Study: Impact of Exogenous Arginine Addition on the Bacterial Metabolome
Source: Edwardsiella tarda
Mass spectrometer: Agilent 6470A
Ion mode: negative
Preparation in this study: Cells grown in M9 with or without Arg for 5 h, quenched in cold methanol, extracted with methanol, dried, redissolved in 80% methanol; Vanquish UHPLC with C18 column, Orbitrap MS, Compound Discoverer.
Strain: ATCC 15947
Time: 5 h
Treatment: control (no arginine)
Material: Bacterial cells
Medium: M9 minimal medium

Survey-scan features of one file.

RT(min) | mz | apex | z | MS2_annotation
0.28 | 207.931 | 2.8e7 | 1 |
0.28 | 104.927 | 6.2e6 | - |
0.28 | 351.882 | 6.1e6 | - |
0.40 | 142.026 | 6.1e6 | - |
0.43 | 157.013 | 7.8e6 | 1 | C6H5O5-
0.44 | 127.002 | 7.4e6 | 1 |
0.44 | 114.018 | 6.4e6 | - |
0.56 | 340.835 | 9.8e6 | 1 |
0.56 | 340.853 | 6.6e6 | 1 |
0.57 | 307.856 | 2.4e7 | - |
0.57 | 453.785 | 8.4e6 | - |
0.57 | 123.945 | 1.2e7 | - |
0.59 | 326.829 | 1.0e7 | 1 |
0.61 | 190.932 | 8.6e6 | - |
0.68 | 180.899 | 1.5e7 | - |
0.68 | 231.931 | 9.5e6 | - |
0.68 | 258.916 | 8.8e6 | 1 |
0.88 | 134.864 | 2.0e7 | - |
0.88 | 136.862 | 6.7e6 | - |
0.89 | 132.867 | 1.9e7 | - |
0.95 | 116.927 | 4.0e7 | - |
0.95 | 192.928 | 6.8e6 | 1 |
1.13 | 174.955 | 5.4e7 | 1 |
1.13 | 320.886 | 9.9e6 | 1 |
1.13 | 304.914 | 7.0e6 | 1 |
1.13 | 158.977 | 6.3e6 | 1 |
1.23 | 227.894 | 6.0e6 | - |
1.24 | 235.926 | 4.5e7 | 1 |
1.24 | 225.897 | 1.9e7 | - |
1.24 | 197.902 | 9.0e6 | - |
1.24 | 178.977 | 6.3e6 | 1 |
1.25 | 207.931 | 3.3e7 | 1 |
1.27 | 215.868 | 1.9e7 | 1 |
1.29 | 214.048 | 4.8e7 | 1 | C5H13NO6P-
1.30 | 205.839 | 3.2e7 | - |
1.30 | 160.841 | 8.4e6 | 1 |
1.30 | 157.862 | 6.6e6 | - |
1.31 | 197.807 | 3.6e7 | - |
1.31 | 207.836 | 3.0e7 | - |
1.31 | 195.810 | 3.0e7 | - |
1.31 | 199.804 | 1.9e7 | - |
1.31 | 209.833 | 9.9e6 | - |
1.36 | 116.927 | 5.0e7 | - |
1.40 | 185.021 | 1.7e7 | 1 | C4H10O6P-
1.40 | 126.904 | 6.9e6 | - |
1.41 | 116.927 | 5.4e7 | - |
1.47 | 219.931 | 1.1e7 | 1 |
1.47 | 203.936 | 5.6e6 | - |
1.52 | 116.927 | 6.1e7 | - |
1.60 | 116.927 | 6.8e7 | - |
1.62 | 116.928 | 6.5e7 | - |
1.63 | 115.920 | 1.3e7 | 1 |
1.63 | 117.927 | 8.2e6 | 1 |
1.63 | 173.925 | 6.8e6 | - |
1.66 | 144.922 | 6.2e6 | - |
1.71 | 112.984 | 6.8e7 | - |
1.76 | 115.919 | 7.0e6 | - |
1.77 | 112.985 | 4.8e8 | 1 |
1.77 | 248.960 | 9.1e6 | 1 |
1.77 | 226.978 | 7.5e6 | 1 |
1.80 | 112.980 | 6.2e6 | - |
1.93 | 116.927 | 5.3e7 | - |
2.06 | 116.927 | 5.4e7 | - |
2.15 | 116.927 | 5.4e7 | - |
2.29 | 112.985 | 4.3e7 | - |
2.36 | 112.985 | 4.1e7 | - |
2.47 | 116.927 | 5.1e7 | - |
2.73 | 116.927 | 4.7e7 | - |
2.94 | 116.928 | 4.3e7 | - |
2.95 | 116.927 | 4.5e7 | - |
3.07 | 116.927 | 4.5e7 | - |
3.13 | 116.927 | 4.3e7 | - |
3.22 | 116.927 | 4.3e7 | - |
3.26 | 116.928 | 4.1e7 | - |
3.30 | 116.927 | 4.2e7 | - |
3.37 | 116.927 | 4.1e7 | - |
3.41 | 116.928 | 4.1e7 | - |
3.46 | 116.927 | 4.0e7 | 1 |
3.56 | 116.928 | 4.0e7 | - |
3.65 | 116.927 | 3.9e7 | - |
3.69 | 116.927 | 4.0e7 | - |
3.79 | 116.927 | 3.9e7 | - |
3.84 | 116.927 | 3.9e7 | - |
3.95 | 116.927 | 3.7e7 | - |
4.02 | 116.927 | 3.8e7 | - |
4.08 | 116.927 | 3.7e7 | 1 |
4.18 | 116.927 | 3.8e7 | - |
4.26 | 116.927 | 3.7e7 | - |
4.30 | 116.927 | 3.7e7 | - |
4.40 | 116.927 | 3.6e7 | - |
4.54 | 116.927 | 3.4e7 | - |
4.62 | 116.927 | 3.3e7 | - |
4.69 | 116.927 | 3.3e7 | - |
4.73 | 116.927 | 3.1e7 | 1 |
4.76 | 115.920 | 1.1e7 | - |
4.78 | 112.985 | 2.7e7 | - |
4.86 | 513.593 | 6.9e6 | 2 |
4.87 | 1029.792 | 6.4e6 | 2 |
4.89 | 756.229 | 1.0e8 | 2 |
4.89 | 837.254 | 4.0e7 | 2 |
4.89 | 918.280 | 2.0e7 | 2 |
4.89 | 867.739 | 1.4e7 | 2 |
4.89 | 948.765 | 1.1e7 | 2 |
4.89 | 999.306 | 1.0e7 | 2 |
4.89 | 786.712 | 9.2e6 | 2 |
4.89 | 1080.334 | 6.8e6 | 2 |
4.89 | 790.220 | 6.6e6 | 2 |
4.91 | 675.201 | 6.0e7 | 2 |
4.91 | 1351.406 | 1.2e7 | 1 |
4.92 | 594.172 | 1.0e7 | 2 |
4.92 | 1189.354 | 1.0e7 | 1 |
4.93 | 619.237 | 1.2e7 | 1 |
4.94 | 968.288 | 6.9e6 | 2 |
4.95 | 523.169 | 4.6e7 | 1 | C22H27N4O11-
4.95 | 887.261 | 6.7e6 | 2 |
4.96 | 806.234 | 8.6e6 | 2 |
4.97 | 1192.435 | 2.9e7 | 2 |
4.97 | 647.232 | 5.9e6 | 1 |
4.99 | 730.245 | 3.0e7 | 1 |
5.00 | 134.827 | 7.4e6 | - |
5.03 | 1213.444 | 4.0e8 | 2 |
5.03 | 134.883 | 2.0e7 | - |
5.03 | 134.939 | 1.2e7 | - |
5.03 | 134.995 | 5.8e6 | - |
5.04 | 1224.428 | 3.9e7 | 2 |
5.09 | 354.105 | 8.5e6 | 1 | C13H16N5O7-
5.13 | 403.556 | 1.6e7 | 2 |
5.17 | 728.154 | 2.0e7 | 1 | C23H36N7O14P2S-
5.28 | 430.011 | 9.4e6 | 2 |
5.29 | 181.050 | 1.1e7 | 1 |
5.29 | 145.049 | 6.3e6 | 1 |
5.30 | 203.082 | 6.7e6 | 1 |
5.32 | 570.325 | 9.6e6 | 1 | C25H44N7O8-
5.33 | 399.100 | 9.4e8 | 1 |
5.33 | 467.086 | 4.0e7 | 1 | C14H25N2NaO10PS-
5.33 | 171.011 | 1.3e7 | 1 |
5.33 | 357.088 | 1.1e7 | 1 | C11H22N2O7PS-
5.33 | 799.207 | 1.0e7 | 1 | C26H49N4O16P2S2-
5.33 | 747.332 | 1.0e7 | 1 |
5.35 | 699.296 | 1.5e7 | 1 |
5.38 | 293.100 | 9.4e6 | 1 | C11H13N6O4-
5.43 | 530.247 | 1.2e7 | 1 |
5.43 | 137.023 | 1.1e7 | 1 | C7H5O3-
5.43 | 235.926 | 1.0e7 | 1 |
5.44 | 358.198 | 5.8e6 | 1 | C16H28N3O6-
5.45 | 326.208 | 8.1e6 | 1 |
5.46 | 215.082 | 9.2e6 | 1 |
5.47 | 856.454 | 7.5e6 | 1 |
5.48 | 505.231 | 1.5e7 | 1 | C24H33N4O8-
5.49 | 165.019 | 1.8e7 | 1 | C8H5O4-
5.51 | 144.066 | 2.3e7 | 1 |
5.51 | 194.988 | 6.8e6 | - |
5.52 | 175.060 | 2.4e7 | 1 |
5.53 | 121.028 | 1.0e8 | 1 |
5.54 | 277.123 | 2.5e7 | 1 |
5.54 | 319.133 | 1.3e7 | 1 | C13H23N2O5S-
5.54 | 365.138 | 9.2e6 | 1 |
5.54 | 355.110 | 7.4e6 | 1 | C13H24ClN2O5S-
5.54 | 419.157 | 5.7e6 | 1 |
5.55 | 130.991 | 8.7e6 | - |
5.56 | 121.028 | 4.5e8 | 1 |
5.56 | 122.032 | 3.5e7 | 1 |
5.57 | 226.994 | 8.3e6 | 1 | C5H2F7O2-
5.58 | 241.010 | 7.3e6 | - |
5.59 | 486.257 | 2.0e7 | 1 | C21H36N5O8-
5.59 | 340.224 | 1.0e7 | 1 |
5.60 | 129.055 | 1.4e8 | 1 |
5.60 | 400.174 | 1.4e7 | 1 |
5.60 | 197.042 | 1.3e7 | 1 |
5.60 | 255.052 | 5.6e6 | 1 |
5.61 | 383.159 | 1.5e7 | 1 |
5.62 | 186.113 | 1.1e7 | 1 |
5.62 | 163.039 | 8.1e6 | 1 |
5.62 | 157.050 | 7.4e6 | 1 |
5.63 | 135.044 | 9.1e6 | 1 |
5.63 | 167.034 | 7.8e6 | - |
5.63 | 225.007 | 6.5e6 | - |
5.65 | 371.147 | 9.1e6 | 1 |
5.66 | 354.132 | 1.1e7 | 1 |
5.68 | 149.023 | 1.8e7 | 1 | C8H5O3-
5.68 | 172.097 | 5.9e6 | - |
5.69 | 168.988 | 8.9e7 | 1 |
5.69 | 212.979 | 4.6e7 | 1 | C4HF7O2 [M-H]-
5.70 | 558.314 | 2.8e7 | 1 | C25H44N5O9-
5.72 | 197.081 | 1.9e7 | 1 | C10H13O4-
5.72 | 173.081 | 1.4e7 | 1 | Suberic acid, C8H14O4 [M-H]-
5.72 | 153.091 | 1.3e7 | 1 |
5.72 | 273.016 | 8.2e6 | - |
5.72 | 265.069 | 6.1e6 | 1 |
5.73 | 299.078 | 6.2e6 | 1 |
5.74 | 157.086 | 9.8e6 | 1 | C8H13O3-
5.74 | 199.058 | 5.8e6 | - |
5.75 | 165.055 | 5.3e7 | 1 |
5.75 | 131.070 | 4.0e7 | 1 |
5.75 | 163.039 | 9.3e6 | 1 |
5.75 | 233.043 | 8.1e6 | 1 |
5.77 | 183.065 | 6.7e7 | 1 |
5.77 | 139.075 | 1.4e7 | 1 |
5.77 | 251.053 | 6.6e6 | - | C10H12NaO6-
5.78 | 144.044 | 1.8e7 | 1 |
5.78 | 259.001 | 1.3e7 | - |
5.81 | 518.618 | 1.1e7 | 2 |
5.83 | 171.065 | 2.2e7 | 1 | C8H11O4-
5.84 | 221.946 | 1.9e7 | 1 |
5.84 | 244.985 | 1.2e7 | 1 |
5.85 | 116.927 | 5.3e7 | - |
5.85 | 180.988 | 1.5e7 | 1 |
5.85 | 168.102 | 1.2e7 | 1 |
5.85 | 117.927 | 6.9e6 | - |
5.85 | 305.022 | 5.8e6 | 1 |
5.88 | 138.019 | 7.2e7 | 1 |
5.88 | 276.991 | 9.8e6 | - |
5.88 | 193.050 | 6.9e6 | - | C10H9O4-
5.89 | 241.073 | 4.1e7 | 1 | C12H9N4O2-
5.89 | 192.988 | 8.8e6 | - |
5.89 | 309.060 | 8.3e6 | 1 |
5.90 | 187.097 | 6.8e7 | 1 |
5.90 | 209.079 | 2.3e7 | 1 |
5.90 | 291.007 | 1.2e7 | 1 | C7H6F6NaO4-
5.90 | 323.013 | 9.1e6 | 1 | C8H11F3O8P-
5.92 | 186.113 | 8.3e6 | 1 | C9H16NO3-
5.93 | 171.102 | 7.1e7 | 1 |
5.93 | 239.090 | 8.7e6 | - |
5.93 | 254.101 | 6.8e6 | - |
5.94 | 116.049 | 7.6e6 | - |
5.94 | 351.008 | 5.8e6 | - |
5.95 | 144.066 | 4.6e7 | 1 | C6H10NO3-
5.95 | 204.988 | 6.1e6 | - |
5.95 | 188.071 | 5.5e6 | - |
5.96 | 214.144 | 1.3e7 | 1 |
5.97 | 183.004 | 1.1e7 | - |
5.97 | 247.000 | 5.9e6 | - |
6.02 | 137.023 | 1.7e8 | 1 |
6.02 | 205.011 | 1.2e7 | 1 | C8H6NaO5-
6.03 | 298.943 | 2.4e8 | 1 |
6.03 | 302.984 | 6.7e6 | - |
6.07 | 339.007 | 6.3e6 | - |
6.08 | 165.055 | 6.6e6 | - |
6.09 | 201.113 | 1.8e7 | 1 |
6.09 | 223.094 | 5.8e6 | - |
6.10 | 308.997 | 1.1e7 | 1 |
6.11 | 296.997 | 7.4e6 | - |
6.12 | 355.019 | 7.4e6 | - |
6.12 | 236.096 | 7.3e6 | - |
6.13 | 264.991 | 8.2e6 | - |
6.14 | 341.003 | 9.9e6 | 1 |
6.14 | 373.010 | 9.0e6 | 1 |
6.15 | 228.160 | 3.0e7 | 1 | C12H22NO3-
6.19 | 152.034 | 9.6e6 | - |
6.24 | 405.016 | 6.6e6 | 1 |
6.24 | 391.001 | 6.0e6 | - |
6.29 | 340.152 | 7.8e6 | 1 | C13H27NO7P-
6.30 | 215.128 | 1.5e7 | 1 | C11H19O4-
6.31 | 356.998 | 6.4e6 | - |
6.32 | 256.985 | 6.4e6 | - |
6.34 | 165.091 | 3.1e8 | 1 |
6.34 | 463.284 | 9.6e7 | 1 | C23H44O7P-
6.34 | 211.097 | 1.0e7 | 1 | C11H15O4-
6.34 | 199.133 | 7.0e6 | - |
6.34 | 179.070 | 6.9e6 | - |
6.34 | 149.060 | 6.6e6 | - |
6.35 | 295.264 | 9.0e6 | - |
6.37 | 242.176 | 1.2e8 | 1 | C13H24NO3-
6.37 | 310.163 | 1.7e7 | 1 | C14H25NNaO5-
6.37 | 264.158 | 9.4e6 | 1 |
6.39 | 227.128 | 6.0e6 | - | C12H19O4-
6.40 | 358.994 | 8.9e6 | 1 |
6.40 | 423.007 | 6.2e6 | 1 |
6.41 | 435.957 | 3.6e7 | 1 |
6.42 | 289.105 | 6.7e6 | - |
6.43 | 426.145 | 8.0e6 | 1 | C17H24N5O6S-
6.45 | 374.245 | 1.3e8 | 1 |
6.45 | 420.251 | 5.3e7 | 1 |
6.45 | 253.144 | 5.6e6 | - |
6.45 | 209.154 | 5.5e6 | - |
6.46 | 531.270 | 1.2e7 | - |
6.49 | 193.086 | 1.4e7 | 1 |
6.49 | 207.102 | 1.2e7 | 1 | C12H15O3-
6.53 | 229.144 | 1.2e7 | 1 |
6.56 | 484.267 | 6.8e6 | 1 |
6.57 | 318.980 | 6.0e6 | - |
6.63 | 455.241 | 6.8e6 | 1 |
6.68 | 309.170 | 8.6e6 | 1 |
6.73 | 293.176 | 1.6e7 | 1 |
6.73 | 236.105 | 6.5e6 | 1 |
6.73 | 361.163 | 5.8e6 | 1 |
6.79 | 243.160 | 1.0e7 | 1 |
6.84 | 263.165 | 7.4e6 | 1 | C16H23O3-
6.86 | 464.242 | 3.0e7 | 1 |
6.90 | 112.984 | 7.5e7 | - |
6.90 | 180.972 | 1.5e7 | - |
6.95 | 466.258 | 3.6e7 | 1 | C21H41NO8P-
6.95 | 534.245 | 6.0e6 | 1 |
6.98 | 285.126 | 3.3e7 | 1 |
6.98 | 435.215 | 1.9e7 | 1 |
7.01 | 194.082 | 3.7e7 | 1 | C10H12NO3-
7.02 | 316.948 | 1.7e7 | - |
7.02 | 283.191 | 5.7e6 | 1 |
7.03 | 248.960 | 2.2e7 | - |
7.03 | 174.955 | 1.9e7 | - |
7.07 | 437.231 | 2.4e7 | 1 |
7.16 | 242.943 | 6.0e6 | - |
7.23 | 531.270 | 2.6e7 | 1 |
7.23 | 435.251 | 8.2e6 | - | C21H40O7P-
7.23 | 269.131 | 6.8e6 | 1 | C14H22O3P-
7.23 | 599.258 | 6.7e6 | 1 |
7.24 | 295.264 | 7.6e6 | 1 |
7.25 | 463.283 | 2.0e8 | 1 | C23H44O7P-
7.27 | 266.103 | 1.1e7 | 1 |
7.32 | 233.154 | 1.1e7 | 1 |
7.39 | 437.230 | 8.0e6 | 1 |
7.40 | 384.935 | 8.7e6 | - |
7.44 | 396.216 | 2.9e7 | 1 |
7.60 | 484.232 | 3.6e7 | 1 |
7.61 | 396.216 | 4.6e7 | 1 |
7.61 | 464.202 | 7.5e6 | 1 |
7.68 | 221.154 | 7.1e6 | 1 |
7.69 | 558.206 | 9.6e6 | 1 |
7.70 | 422.231 | 2.0e8 | 1 |
7.70 | 490.219 | 3.6e7 | 1 |
7.70 | 225.185 | 1.6e7 | 1 |
7.78 | 112.985 | 6.9e7 | - |
7.80 | 112.984 | 7.0e7 | - |
7.81 | 271.228 | 7.6e6 | 1 |
7.83 | 453.225 | 7.9e6 | 1 |
7.86 | 367.188 | 1.1e7 | 1 | C16H32O7P-
7.88 | 422.231 | 3.1e8 | 1 |
7.88 | 490.219 | 4.6e7 | 1 |
7.88 | 225.185 | 8.2e6 | 1 |
7.88 | 626.193 | 5.7e6 | 1 |
7.89 | 558.206 | 1.1e7 | 1 |
7.90 | 466.258 | 5.6e7 | 1 | C21H41NO8P-
7.91 | 534.244 | 7.2e6 | 1 |
7.92 | 250.144 | 1.2e7 | - |
8.01 | 249.153 | 7.9e7 | 1 |
8.01 | 317.140 | 7.4e6 | 1 |
8.02 | 112.984 | 6.6e7 | - |
8.02 | 367.189 | 7.3e6 | - | C16H32O7P-
8.04 | 112.985 | 6.3e7 | - |
8.04 | 453.225 | 7.0e6 | 1 |
8.12 | 586.301 | 3.9e7 | 1 |
8.12 | 436.246 | 8.3e6 | 1 |
8.13 | 265.148 | 1.3e8 | 1 |
8.13 | 333.135 | 1.1e7 | 1 |
8.14 | 297.152 | 1.4e7 | 1 | C16H25O3S-
8.16 | 556.289 | 7.8e6 | 1 |
8.18 | 461.192 | 1.4e7 | 1 |
8.19 | 393.205 | 1.2e8 | 1 |
8.19 | 225.185 | 1.6e7 | 1 |
8.22 | 560.221 | 1.7e7 | 1 |
8.22 | 628.209 | 7.3e6 | 1 |
8.23 | 492.234 | 1.0e8 | 1 |
8.23 | 115.919 | 4.0e7 | - |
8.25 | 871.483 | 2.6e7 | 1 |
8.26 | 425.283 | 5.7e6 | - |
8.26 | 482.250 | 5.6e6 | 1 |
8.27 | 424.247 | 3.5e9 | 1 |
8.27 | 524.171 | 4.0e7 | 1 |
8.27 | 106.062 | 3.9e7 | - |
8.27 | 1274.756 | 1.7e7 | 1 |
8.27 | 106.064 | 1.6e7 | - |
8.27 | 214.048 | 7.6e6 | 1 |
8.27 | 106.312 | 7.1e6 | - |
8.27 | 227.201 | 2.5e8 | 1 |
8.27 | 849.503 | 2.2e8 | 1 |
8.29 | 426.874 | 1.0e7 | - |
8.29 | 421.643 | 9.8e6 | - |
8.29 | 243.196 | 8.1e6 | 1 |
8.29 | 438.262 | 5.6e6 | 1 |
8.30 | 116.927 | 2.6e7 | - |
8.31 | 586.299 | 7.0e7 | 1 |
8.32 | 436.245 | 1.2e7 | 1 |
8.32 | 100.932 | 1.1e7 | - |
8.34 | 437.230 | 1.9e7 | 1 |
8.34 | 543.320 | 7.2e6 | 1 |
8.35 | 612.315 | 3.3e7 | 1 | C27H51NO12P-
8.36 | 393.205 | 8.0e7 | 1 |
8.36 | 461.191 | 6.6e6 | 1 |
8.37 | 112.984 | 4.7e7 | 1 |
8.37 | 248.960 | 1.3e7 | 1 |
8.37 | 556.289 | 1.2e7 | 1 |
8.37 | 174.955 | 1.0e7 | 1 |
8.37 | 316.947 | 1.0e7 | 1 |
8.37 | 180.972 | 8.0e6 | 1 |
8.37 | 384.935 | 5.6e6 | 1 |
8.40 | 582.304 | 6.2e6 | 1 |
8.42 | 628.209 | 5.9e6 | 1 |
8.43 | 492.234 | 7.7e7 | 1 |
8.44 | 871.484 | 1.6e7 | 1 |
8.46 | 421.645 | 8.1e6 | - |
8.46 | 424.247 | 3.9e9 | 1 |
8.46 | 524.171 | 4.8e7 | 1 |
8.46 | 106.062 | 4.3e7 | - |
8.46 | 1274.757 | 1.6e7 | 1 |
8.46 | 106.312 | 7.7e6 | - |
8.47 | 849.503 | 2.5e8 | 1 |
8.47 | 106.064 | 1.8e7 | - |
8.47 | 426.873 | 8.2e6 | - |
8.48 | 227.201 | 1.0e8 | 1 |
8.48 | 425.283 | 6.3e6 | - |
